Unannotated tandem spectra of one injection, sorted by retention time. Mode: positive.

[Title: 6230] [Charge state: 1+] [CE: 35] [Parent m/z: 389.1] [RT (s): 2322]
mz[149.1]=97
mz[166.9]=65
mz[223.1]=48
mz[297.0]=999
mz[343.2]=25
mz[371.0]=135

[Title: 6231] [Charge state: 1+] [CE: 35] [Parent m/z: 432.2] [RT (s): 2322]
mz[263.1]=21
mz[267.0]=44
mz[281.1]=73
mz[344.1]=35
mz[369.2]=67
mz[387.0]=999

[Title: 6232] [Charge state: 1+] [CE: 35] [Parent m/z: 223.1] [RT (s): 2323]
mz[207.1]=999
mz[209.1]=90

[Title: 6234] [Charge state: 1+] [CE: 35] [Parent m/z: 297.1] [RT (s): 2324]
mz[279.2]=26
mz[281.1]=999

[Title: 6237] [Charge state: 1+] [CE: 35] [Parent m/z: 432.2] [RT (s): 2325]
mz[267.1]=34
mz[281.2]=67
mz[369.2]=65
mz[387.0]=999

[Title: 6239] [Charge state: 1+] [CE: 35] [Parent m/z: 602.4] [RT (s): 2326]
mz[210.3]=33
mz[221.2]=65
mz[222.3]=91
mz[223.2]=59
mz[234.2]=37
mz[237.2]=42
mz[238.2]=34
mz[287.4]=46
mz[288.4]=38
mz[347.9]=37
mz[365.4]=40
mz[366.4]=59
mz[367.3]=36
mz[378.3]=54
mz[379.4]=53
mz[392.3]=35
mz[393.4]=50
mz[443.4]=80
mz[491.9]=38
mz[495.3]=38
mz[507.7]=34
mz[508.4]=227
mz[509.5]=999
mz[510.4]=796
mz[565.5]=69
mz[566.5]=85
mz[583.6]=427
mz[584.4]=520

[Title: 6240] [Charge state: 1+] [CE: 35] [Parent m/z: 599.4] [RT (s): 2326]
mz[207.2]=39
mz[209.2]=42
mz[221.2]=127
mz[222.2]=106
mz[223.2]=40
mz[262.3]=32
mz[287.4]=38
mz[288.4]=37
mz[300.3]=40
mz[359.4]=31
mz[361.5]=31
mz[365.4]=54
mz[366.3]=51
mz[378.3]=55
mz[392.3]=46
mz[415.3]=31
mz[442.4]=54
mz[443.4]=63
mz[491.4]=31
mz[494.6]=36
mz[507.5]=177
mz[508.4]=775
mz[509.4]=999
mz[527.5]=31
mz[564.4]=42
mz[565.4]=115
mz[582.4]=320
mz[583.5]=613

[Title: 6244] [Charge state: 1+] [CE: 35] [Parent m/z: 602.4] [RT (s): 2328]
mz[210.2]=51
mz[221.0]=90
mz[222.2]=141
mz[223.3]=77
mz[282.2]=40
mz[288.2]=37
mz[301.4]=43
mz[366.4]=59
mz[367.4]=57
mz[378.5]=49
mz[379.4]=70
mz[392.4]=50
mz[393.4]=42
mz[403.5]=37
mz[416.6]=37
mz[442.5]=47
mz[443.4]=80
mz[444.4]=51
mz[491.6]=37
mz[495.4]=52
mz[507.6]=63
mz[508.5]=301
mz[509.4]=999
mz[510.4]=909
mz[565.5]=71
mz[566.4]=116
mz[583.4]=371
mz[584.5]=774

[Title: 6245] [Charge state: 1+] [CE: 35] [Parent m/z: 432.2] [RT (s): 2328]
mz[267.2]=39
mz[281.1]=54
mz[344.1]=21
mz[369.3]=56
mz[387.1]=999

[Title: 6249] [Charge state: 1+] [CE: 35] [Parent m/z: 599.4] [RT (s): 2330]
mz[203.2]=37
mz[207.2]=48
mz[209.2]=40
mz[221.1]=177
mz[222.3]=68
mz[233.3]=37
mz[273.0]=38
mz[282.3]=38
mz[359.6]=42
mz[364.3]=40
mz[365.4]=55
mz[373.4]=31
mz[377.3]=53
mz[378.3]=46
mz[391.2]=49
mz[392.3]=35
mz[402.4]=34
mz[441.4]=44
mz[442.4]=46
mz[490.5]=64
mz[493.4]=40
mz[494.5]=47
mz[507.4]=627
mz[508.4]=999
mz[563.5]=57
mz[564.5]=92
mz[581.4]=368
mz[582.4]=471

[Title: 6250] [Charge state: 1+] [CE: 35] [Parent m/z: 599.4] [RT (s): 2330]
mz[209.2]=37
mz[210.2]=38
mz[221.2]=98
mz[222.2]=139
mz[223.2]=34
mz[233.3]=39
mz[281.3]=36
mz[282.2]=36
mz[286.2]=35
mz[360.3]=42
mz[364.3]=36
mz[365.3]=56
mz[366.3]=59
mz[378.3]=57
mz[416.4]=40
mz[418.4]=45
mz[442.4]=80
mz[443.4]=65
mz[494.3]=64
mz[495.5]=45
mz[507.7]=170
mz[508.5]=683
mz[509.5]=999
mz[527.4]=40
mz[547.5]=41
mz[565.5]=130
mz[582.5]=264
mz[583.4]=674

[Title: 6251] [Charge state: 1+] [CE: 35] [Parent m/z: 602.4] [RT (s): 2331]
mz[209.3]=57
mz[210.3]=48
mz[221.4]=94
mz[222.2]=156
mz[223.3]=80
mz[238.2]=43
mz[282.3]=41
mz[283.3]=39
mz[287.5]=41
mz[301.3]=43
mz[366.3]=58
mz[374.5]=43
mz[379.3]=79
mz[380.4]=47
mz[391.4]=49
mz[392.3]=69
mz[393.3]=65
mz[442.4]=47
mz[443.5]=98
mz[444.4]=40
mz[495.5]=56
mz[496.5]=41
mz[508.4]=242
mz[509.4]=888
mz[510.4]=999
mz[566.5]=144
mz[583.4]=416
mz[584.4]=734

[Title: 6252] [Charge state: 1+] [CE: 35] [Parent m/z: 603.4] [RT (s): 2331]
mz[209.2]=49
mz[221.3]=61
mz[222.1]=101
mz[223.3]=128
mz[224.2]=58
mz[276.4]=48
mz[283.2]=46
mz[284.3]=52
mz[288.3]=56
mz[366.3]=48
mz[368.3]=63
mz[380.3]=50
mz[381.4]=54
mz[392.4]=53
mz[393.3]=60
mz[394.3]=53
mz[443.4]=50
mz[444.3]=93
mz[445.5]=44
mz[492.3]=61
mz[508.6]=85
mz[509.6]=592
mz[510.4]=866
mz[511.4]=999
mz[566.4]=55
mz[567.5]=234
mz[584.4]=434
mz[585.5]=828

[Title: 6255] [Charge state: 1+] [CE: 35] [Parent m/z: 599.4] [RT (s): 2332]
mz[207.1]=27
mz[209.2]=41
mz[221.3]=120
mz[222.2]=59
mz[233.3]=33
mz[237.4]=30
mz[285.3]=28
mz[299.3]=31
mz[360.3]=29
mz[364.3]=32
mz[365.3]=44
mz[374.5]=28
mz[377.4]=47
mz[378.3]=30
mz[391.1]=51
mz[392.6]=28
mz[416.3]=27
mz[441.3]=37
mz[442.4]=67
mz[490.4]=47
mz[493.3]=30
mz[494.4]=38
mz[507.3]=433
mz[508.3]=999
mz[526.4]=27
mz[564.5]=117
mz[581.6]=241
mz[582.5]=434

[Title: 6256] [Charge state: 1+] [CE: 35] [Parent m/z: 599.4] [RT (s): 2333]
mz[207.2]=33
mz[221.2]=122
mz[222.3]=101
mz[223.3]=45
mz[233.3]=41
mz[234.3]=44
mz[281.2]=33
mz[282.2]=50
mz[283.3]=33
mz[286.3]=42
mz[300.3]=37
mz[365.4]=44
mz[374.3]=35
mz[391.4]=36
mz[392.4]=47
mz[416.4]=32
mz[442.5]=41
mz[443.3]=59
mz[490.5]=32
mz[491.5]=51
mz[494.4]=45
mz[507.7]=204
mz[508.4]=521
mz[509.4]=999
mz[564.5]=49
mz[565.5]=109
mz[582.4]=231
mz[583.5]=617

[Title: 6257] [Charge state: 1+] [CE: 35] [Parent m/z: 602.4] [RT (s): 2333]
mz[209.2]=53
mz[221.3]=117
mz[222.2]=160
mz[223.2]=52
mz[224.3]=56
mz[249.2]=51
mz[283.3]=48
mz[287.4]=42
mz[300.4]=44
mz[365.4]=45
mz[366.4]=68
mz[367.4]=46
mz[374.4]=51
mz[378.5]=74
mz[379.9]=88
mz[392.4]=50
mz[417.5]=51
mz[443.5]=71
mz[444.4]=50
mz[492.4]=58
mz[496.5]=54
mz[508.5]=283
mz[509.4]=934
mz[510.4]=999
mz[565.5]=54
mz[566.5]=143
mz[583.4]=434
mz[584.4]=878

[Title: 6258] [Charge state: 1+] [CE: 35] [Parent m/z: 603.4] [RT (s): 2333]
mz[210.2]=48
mz[211.3]=49
mz[221.2]=91
mz[222.2]=107
mz[223.3]=146
mz[224.2]=66
mz[301.3]=50
mz[302.3]=49
mz[366.2]=60
mz[367.3]=85
mz[378.3]=69
mz[379.4]=57
mz[392.5]=48
mz[394.3]=69
mz[418.4]=60
mz[443.4]=58
mz[445.5]=62
mz[492.5]=49
mz[496.5]=55
mz[508.6]=76
mz[509.4]=319
mz[510.4]=999
mz[511.5]=878
mz[549.3]=60
mz[566.7]=146
mz[567.5]=159
mz[584.4]=309
mz[585.4]=921

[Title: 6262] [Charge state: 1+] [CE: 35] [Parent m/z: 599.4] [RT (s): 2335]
mz[209.1]=49
mz[221.2]=90
mz[222.2]=80
mz[223.2]=53
mz[233.3]=32
mz[282.3]=66
mz[283.3]=39
mz[290.4]=35
mz[300.4]=35
mz[365.4]=42
mz[366.3]=56
mz[377.2]=32
mz[378.3]=38
mz[379.3]=42
mz[392.3]=44
mz[393.4]=35
mz[442.6]=88
mz[443.5]=40
mz[490.4]=33
mz[491.5]=37
mz[495.5]=40
mz[507.7]=135
mz[508.4]=463
mz[509.4]=999
mz[564.7]=51
mz[565.4]=122
mz[582.7]=150
mz[583.5]=551

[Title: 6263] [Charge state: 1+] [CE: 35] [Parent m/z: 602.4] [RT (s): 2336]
mz[208.3]=32
mz[221.2]=59
mz[222.2]=140
mz[223.2]=77
mz[224.3]=40
mz[275.4]=44
mz[277.3]=42
mz[282.4]=37
mz[288.2]=37
mz[300.4]=35
mz[361.4]=47
mz[366.4]=39
mz[373.3]=32
mz[378.0]=51
mz[379.3]=59
mz[380.5]=36
mz[442.5]=50
mz[443.4]=58
mz[444.4]=49
mz[492.2]=46
mz[508.5]=204
mz[509.4]=536
mz[510.4]=999
mz[548.4]=32
mz[565.4]=39
mz[566.4]=173
mz[583.5]=240
mz[584.5]=628

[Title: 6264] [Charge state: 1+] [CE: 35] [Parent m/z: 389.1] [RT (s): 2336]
mz[149.1]=115
mz[166.9]=62
mz[223.1]=63
mz[281.2]=34
mz[297.0]=999
mz[325.2]=29
mz[343.1]=27
mz[370.9]=182

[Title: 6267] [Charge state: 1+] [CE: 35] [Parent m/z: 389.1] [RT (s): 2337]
mz[133.0]=26
mz[149.1]=95
mz[166.9]=60
mz[223.2]=71
mz[281.0]=31
mz[296.9]=999
mz[325.0]=20
mz[343.1]=43
mz[370.9]=133

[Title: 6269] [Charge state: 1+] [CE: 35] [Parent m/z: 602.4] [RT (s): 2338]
mz[197.3]=35
mz[208.2]=54
mz[211.3]=40
mz[221.3]=67
mz[222.3]=142
mz[223.3]=39
mz[282.2]=64
mz[288.2]=47
mz[300.4]=43
mz[358.4]=47
mz[361.3]=45
mz[366.4]=41
mz[378.4]=39
mz[379.4]=52
mz[392.3]=69
mz[393.3]=53
mz[443.4]=82
mz[444.4]=66
mz[491.5]=36
mz[496.3]=46
mz[508.3]=132
mz[509.4]=757
mz[510.4]=999
mz[548.5]=36
mz[556.0]=37
mz[566.5]=168
mz[583.7]=152
mz[584.4]=631

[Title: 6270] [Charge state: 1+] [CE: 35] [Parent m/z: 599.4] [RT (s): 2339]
mz[203.3]=38
mz[208.1]=41
mz[210.3]=38
mz[221.2]=96
mz[222.2]=107
mz[223.3]=71
mz[233.2]=39
mz[248.2]=38
mz[356.6]=37
mz[360.4]=42
mz[361.4]=45
mz[365.3]=45
mz[378.2]=38
mz[391.4]=46
mz[392.4]=43
mz[416.3]=39
mz[442.6]=42
mz[443.4]=53
mz[491.2]=50
mz[495.4]=54
mz[507.7]=122
mz[508.5]=464
mz[509.5]=999
mz[527.5]=47
mz[547.5]=39
mz[565.5]=137
mz[582.5]=62
mz[583.5]=723

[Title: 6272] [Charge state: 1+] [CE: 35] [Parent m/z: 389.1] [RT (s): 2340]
mz[149.2]=110
mz[166.9]=74
mz[223.2]=46
mz[297.0]=999
mz[371.0]=160

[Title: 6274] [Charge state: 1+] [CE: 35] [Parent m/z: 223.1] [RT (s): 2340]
mz[207.1]=999
mz[209.0]=90

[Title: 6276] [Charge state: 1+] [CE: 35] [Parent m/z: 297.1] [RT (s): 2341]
mz[279.3]=23
mz[281.1]=999

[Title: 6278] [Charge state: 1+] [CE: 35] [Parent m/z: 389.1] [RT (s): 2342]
mz[149.2]=114
mz[166.9]=69
mz[223.1]=44
mz[297.0]=999
mz[325.0]=20
mz[370.2]=27
mz[371.0]=120

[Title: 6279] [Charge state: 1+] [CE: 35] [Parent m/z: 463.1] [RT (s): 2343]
mz[171.3]=122
mz[193.0]=40
mz[195.2]=48
mz[207.0]=106
mz[223.1]=47
mz[245.4]=50
mz[297.5]=66
mz[365.3]=38
mz[370.7]=160
mz[371.3]=73
mz[379.1]=39
mz[380.9]=41
mz[381.9]=61
mz[399.3]=65
mz[400.1]=152
mz[416.9]=66
mz[418.1]=55
mz[422.2]=332
mz[429.3]=56
mz[435.4]=51
mz[442.2]=48
mz[443.8]=106
mz[445.0]=999
mz[446.4]=101
mz[447.5]=37
mz[448.3]=52
mz[454.2]=54
mz[460.3]=39

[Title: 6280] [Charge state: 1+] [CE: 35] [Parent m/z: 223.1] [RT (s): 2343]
mz[207.0]=999
mz[209.0]=95

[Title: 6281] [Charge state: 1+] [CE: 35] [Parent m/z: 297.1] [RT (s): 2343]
mz[279.3]=21
mz[281.1]=999

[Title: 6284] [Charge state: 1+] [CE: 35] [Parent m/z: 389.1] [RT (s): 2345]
mz[149.2]=98
mz[167.0]=73
mz[223.0]=36
mz[296.9]=999
mz[371.0]=122

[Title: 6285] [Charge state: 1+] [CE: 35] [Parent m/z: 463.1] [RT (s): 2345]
mz[171.3]=29
mz[191.2]=45
mz[193.0]=28
mz[194.0]=71
mz[195.2]=63
mz[207.2]=39
mz[210.2]=32
mz[223.1]=47
mz[245.2]=66
mz[248.1]=42
mz[283.4]=31
mz[297.1]=37
mz[308.2]=56
mz[354.6]=29
mz[364.6]=49
mz[365.3]=82
mz[370.8]=58
mz[384.4]=30
mz[399.2]=177
mz[400.3]=32
mz[416.4]=42
mz[417.1]=140
mz[422.0]=151
mz[427.2]=140
mz[428.4]=91
mz[442.5]=45
mz[445.0]=999
mz[446.2]=64

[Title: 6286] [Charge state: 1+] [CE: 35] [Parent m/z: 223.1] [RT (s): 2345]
mz[207.0]=999
mz[209.0]=73

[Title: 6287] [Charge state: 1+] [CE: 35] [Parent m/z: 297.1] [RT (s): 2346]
mz[279.3]=24
mz[281.1]=999

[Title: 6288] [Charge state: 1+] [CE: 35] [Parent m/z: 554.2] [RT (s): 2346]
mz[179.5]=50
mz[209.2]=49
mz[260.2]=51
mz[320.3]=37
mz[355.1]=170
mz[367.1]=33
mz[371.0]=999
mz[419.1]=45
mz[426.1]=74
mz[435.3]=32
mz[446.7]=62
mz[450.6]=34
mz[472.2]=29
mz[473.1]=67
mz[488.1]=36
mz[491.3]=44
mz[495.3]=36
mz[496.8]=50
mz[509.0]=76
mz[512.5]=130
mz[513.3]=83
mz[518.0]=205
mz[518.9]=146
mz[522.2]=30
mz[523.6]=41
mz[530.8]=75
mz[535.4]=509
mz[536.3]=376

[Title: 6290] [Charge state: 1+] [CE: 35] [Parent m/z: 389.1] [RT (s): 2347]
mz[149.2]=95
mz[167.0]=56
mz[223.1]=45
mz[296.9]=999
mz[370.2]=21
mz[371.0]=118

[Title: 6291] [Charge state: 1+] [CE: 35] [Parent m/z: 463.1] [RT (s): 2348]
mz[149.2]=50
mz[171.0]=45
mz[194.0]=99
mz[195.2]=104
mz[197.2]=91
mz[209.1]=44
mz[211.3]=51
mz[223.1]=58
mz[245.3]=51
mz[297.1]=52
mz[363.3]=44
mz[371.0]=152
mz[381.3]=127
mz[389.4]=59
mz[399.2]=200
mz[400.1]=91
mz[416.7]=49
mz[417.6]=136
mz[420.1]=54
mz[421.8]=192
mz[422.5]=69
mz[427.0]=146
mz[429.1]=84
mz[443.6]=63
mz[444.4]=166
mz[445.1]=999
mz[446.2]=191
mz[448.1]=68

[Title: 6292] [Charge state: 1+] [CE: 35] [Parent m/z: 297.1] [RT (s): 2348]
mz[279.2]=24
mz[281.1]=999

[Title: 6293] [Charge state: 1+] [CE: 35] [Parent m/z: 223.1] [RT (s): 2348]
mz[207.0]=999
mz[209.1]=84

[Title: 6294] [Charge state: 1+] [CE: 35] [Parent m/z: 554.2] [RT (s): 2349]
mz[207.4]=27
mz[219.2]=31
mz[296.9]=31
mz[301.1]=23
mz[327.3]=20
mz[369.5]=65
mz[371.0]=999
mz[383.2]=27
mz[428.2]=54
mz[429.2]=49
mz[439.1]=21
mz[451.5]=39
mz[481.3]=53
mz[491.3]=69
mz[494.2]=74
mz[505.1]=25
mz[508.3]=87
mz[509.3]=66
mz[512.8]=121
mz[513.9]=63
mz[518.0]=66
mz[518.8]=116
mz[526.3]=21
mz[530.5]=63
mz[535.4]=248
mz[536.4]=617
mz[537.3]=50

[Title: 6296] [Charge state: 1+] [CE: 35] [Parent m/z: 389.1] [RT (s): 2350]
mz[149.1]=113
mz[166.9]=77
mz[223.1]=45
mz[296.9]=999
mz[370.9]=128

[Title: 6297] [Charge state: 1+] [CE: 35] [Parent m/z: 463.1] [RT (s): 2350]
mz[149.3]=92
mz[169.1]=44
mz[193.2]=80
mz[195.2]=62
mz[207.2]=140
mz[208.2]=132
mz[209.2]=85
mz[210.2]=51
mz[245.2]=250
mz[297.0]=130
mz[344.3]=51
mz[371.1]=220
mz[379.2]=53
mz[381.3]=126
mz[399.4]=328
mz[400.2]=43
mz[415.7]=58
mz[417.9]=72
mz[420.5]=57
mz[422.1]=356
mz[427.1]=129
mz[429.1]=85
mz[434.5]=62
mz[442.2]=103
mz[444.5]=270
mz[445.2]=999
mz[446.2]=68
mz[447.9]=144

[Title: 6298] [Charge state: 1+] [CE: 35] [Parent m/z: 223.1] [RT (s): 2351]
mz[207.1]=999
mz[209.1]=86

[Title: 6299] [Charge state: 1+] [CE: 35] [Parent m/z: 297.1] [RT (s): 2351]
mz[279.4]=21
mz[281.1]=999

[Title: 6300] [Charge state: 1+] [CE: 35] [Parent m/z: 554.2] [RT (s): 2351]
mz[197.1]=46
mz[207.0]=58
mz[223.1]=47
mz[242.3]=48
mz[282.3]=80
mz[284.3]=68
mz[290.4]=44
mz[323.4]=79
mz[350.4]=61
mz[355.2]=44
mz[356.4]=42
mz[370.9]=999
mz[378.2]=58
mz[392.1]=40
mz[423.6]=54
mz[437.8]=81
mz[467.6]=65
mz[470.2]=78
mz[491.3]=219
mz[496.4]=45
mz[507.9]=142
mz[512.7]=157
mz[518.0]=51
mz[519.0]=385
mz[535.2]=369
mz[536.3]=885
mz[537.4]=82
mz[545.1]=93

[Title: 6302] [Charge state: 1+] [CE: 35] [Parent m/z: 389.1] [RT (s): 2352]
mz[149.1]=106
mz[166.8]=79
mz[223.2]=47
mz[297.0]=999
mz[325.0]=21
mz[370.9]=146

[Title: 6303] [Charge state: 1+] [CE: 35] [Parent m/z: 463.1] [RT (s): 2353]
mz[149.1]=36
mz[171.4]=31
mz[193.1]=45
mz[194.7]=37
mz[208.0]=147
mz[223.1]=65
mz[241.4]=32
mz[245.2]=174
mz[281.3]=47
mz[296.9]=72
mz[326.3]=59
mz[343.3]=54
mz[350.4]=46
mz[371.0]=142
mz[377.8]=29
mz[381.1]=82
mz[385.4]=30
mz[399.1]=146
mz[400.0]=57
mz[403.4]=39
mz[417.2]=85
mz[422.0]=313
mz[426.9]=94
mz[429.2]=94
mz[444.8]=999
mz[445.5]=156
mz[448.0]=36
mz[453.4]=35

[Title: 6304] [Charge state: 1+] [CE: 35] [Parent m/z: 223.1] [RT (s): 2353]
mz[207.0]=999
mz[209.1]=90

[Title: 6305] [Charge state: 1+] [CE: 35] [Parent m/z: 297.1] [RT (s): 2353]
mz[279.1]=30
mz[281.0]=999

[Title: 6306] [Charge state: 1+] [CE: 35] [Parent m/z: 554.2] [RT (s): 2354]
mz[217.4]=102
mz[266.3]=56
mz[293.2]=49
mz[323.4]=75
mz[335.2]=115
mz[355.1]=82
mz[371.1]=999
mz[401.0]=45
mz[448.5]=57
mz[453.3]=43
mz[459.5]=56
mz[491.2]=83
mz[493.0]=50
mz[507.7]=43
mz[510.0]=72
mz[511.2]=92
mz[513.1]=53
mz[516.1]=91
mz[517.5]=107
mz[518.4]=155
mz[519.0]=435
mz[525.3]=60
mz[528.8]=65
mz[535.0]=129
mz[535.7]=237
mz[536.3]=824
mz[537.4]=190
mz[544.6]=80

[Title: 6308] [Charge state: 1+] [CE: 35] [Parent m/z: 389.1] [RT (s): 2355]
mz[149.1]=116
mz[166.9]=66
mz[223.1]=51
mz[281.1]=25
mz[297.0]=999
mz[370.2]=20
mz[370.9]=136

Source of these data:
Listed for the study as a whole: Physcomitrium patens, blank sample
Instrument: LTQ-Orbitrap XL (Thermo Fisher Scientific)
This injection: organism: Physcomitrium patens; treatment: 14C treatment; strain: Gransden
Title: Physcomitrella patens metabolite analysis using stable isotopes
